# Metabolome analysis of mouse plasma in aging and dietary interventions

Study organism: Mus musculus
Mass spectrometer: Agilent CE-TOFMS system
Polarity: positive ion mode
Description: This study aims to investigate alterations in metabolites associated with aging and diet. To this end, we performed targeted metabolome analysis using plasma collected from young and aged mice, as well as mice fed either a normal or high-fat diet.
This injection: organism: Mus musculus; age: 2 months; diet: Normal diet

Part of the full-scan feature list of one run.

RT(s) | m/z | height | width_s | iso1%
1554 | 385.291 | 2.4e3 | 6 | -
1554 | 67.513 | 2.2e3 | 11 | -
1556 | 97.172 | 5.0e3 | 48 | -
1556 | 97.216 | 3.2e3 | 3 | -
1557 | 66.879 | 3.7e3 | 7 | -
1558 | 425.213 | 6.9e3 | 35 | -
1558 | 66.662 | 4.3e3 | 3 | -
1558 | 66.710 | 3.9e3 | 5 | -
1560 | 107.073 | 3.6e3 | 13 | -
1560 | 165.063 | 7.1e3 | 99 | 21
1560 | 162.996 | 3.9e3 | 8 | -
1560 | 66.898 | 3.4e3 | 5 | -
1560 | 67.432 | 2.5e3 | 4 | -
1561 | 182.033 | 3.6e3 | 87 | -
1561 | 64.896 | 2.4e3 | 7 | -
1561 | 67.460 | 2.3e3 | 5 | -
1562 | 93.050 | 3.7e3 | 27 | -
1563 | 64.984 | 2.9e3 | 9 | -
1564 | 267.235 | 2.4e3 | 14 | -
1564 | 51.105 | 2.4e3 | 62 | -
1564 | 67.389 | 2.3e3 | 8 | -
1565 | 97.216 | 2.9e3 | 5 | -
1566 | 67.185 | 3.1e3 | 5 | -
1568 | 421.354 | 2.8e3 | 1295 | -
1569 | 165.015 | 2.6e3 | 16 | -
1569 | 84.963 | 2.5e3 | 5 | -
1569 | 164.985 | 2.4e3 | 16 | -
1570 | 129.033 | 7.3e3 | 10 | -
1570 | 129.029 | 7.4e3 | 9 | -
1571 | 66.230 | 8.2e3 | 9 | -
1571 | 93.053 | 3.5e3 | 18 | -
1572 | 66.583 | 4.6e3 | 7 | -
1572 | 67.271 | 2.8e3 | 5 | -
1572 | 68.020 | 4.4e3 | 14 | -
1572 | 64.018 | 3.0e3 | 30 | -
1572 | 267.228 | 2.4e3 | 8 | -
1573 | 64.923 | 2.2e3 | 4 | -
1574 | 84.959 | 2.6e3 | 4 | -
1574 | 87.081 | 2.4e3 | 9 | -
1574 | 64.900 | 2.2e3 | 7 | -
1576 | 107.073 | 3.6e3 | 9 | -
1578 | 87.078 | 2.4e3 | 5 | -
1578 | 84.963 | 2.3e3 | 3 | -
1579 | 165.015 | 2.7e3 | 67 | -
1580 | 66.230 | 7.8e3 | 6 | -
1580 | 83.149 | 2.6e3 | 23 | -
1581 | 164.985 | 2.5e3 | 67 | -
1582 | 101.009 | 2.5e3 | 113 | -
1582 | 429.320 | 2.2e3 | 34 | -
1583 | 107.073 | 3.3e3 | 7 | -
1584 | 153.031 | 7.3e3 | 5 | -
1584 | 297.239 | 2.9e3 | 61 | -
1584 | 66.663 | 4.4e3 | 5 | -
1584 | 162.995 | 3.6e3 | 3 | -
1584 | 97.212 | 2.4e3 | 6 | -
1585 | 87.081 | 2.6e3 | 61 | -
1586 | 197.229 | 2.3e3 | 22 | -
1586 | 122.058 | 2.3e3 | 43 | -
1587 | 67.446 | 2.3e3 | 6 | -
1588 | 162.991 | 4.3e3 | 26 | -
1588 | 66.785 | 3.8e3 | 8 | -
1588 | 64.975 | 2.7e3 | 7 | -
1589 | 66.254 | 7.6e3 | 9 | -
1589 | 116.996 | 5.3e3 | 12 | -
1589 | 68.076 | 2.7e3 | 11 | -
1589 | 267.228 | 2.5e3 | 18 | -
1589 | 67.479 | 2.2e3 | 5 | -
1590 | 66.296 | 6.8e3 | 4 | -
1591 | 93.050 | 3.4e3 | 19 | -
1592 | 66.503 | 5.1e3 | 3 | -
1592 | 457.346 | 2.6e3 | 7 | -
1592 | 68.067 | 2.4e3 | 5 | -
1594 | 385.291 | 2.7e3 | 65 | -
1595 | 107.073 | 3.7e3 | 5 | -
1595 | 66.903 | 3.4e3 | 3 | -
1596 | 66.822 | 3.8e3 | 5 | -
1596 | 66.936 | 3.3e3 | 4 | -
1596 | 67.569 | 2.2e3 | 4 | -
1597 | 67.021 | 3.0e3 | 7 | -
1598 | 153.035 | 6.9e3 | 10 | -
1599 | 165.059 | 7.2e3 | 7 | -
1600 | 66.955 | 3.1e3 | 5 | -
1600 | 67.427 | 2.4e3 | 9 | -
1602 | 129.029 | 8.1e3 | 32 | -
1603 | 311.254 | 5.0e3 | 162 | -
1604 | 203.078 | 3.0e3 | 919 | -
1605 | 297.246 | 2.5e3 | 5 | -
1607 | 67.138 | 4.1e3 | 6 | -
1607 | 267.228 | 2.4e3 | 3 | -
1609 | 84.961 | 2.9e3 | 44 | -
1609 | 101.009 | 2.6e3 | 57 | -
1610 | 107.069 | 3.5e3 | 17 | -
1611 | 66.024 | 8.5e3 | 13 | -
1611 | 153.035 | 6.9e3 | 7 | -
1611 | 66.568 | 4.5e3 | 5 | -
1611 | 97.211 | 2.8e3 | 9 | -
1612 | 66.592 | 4.5e3 | 6 | -
1614 | 66.230 | 8.0e3 | 11 | -
1614 | 66.620 | 4.5e3 | 5 | -
1614 | 66.917 | 3.3e3 | 5 | -
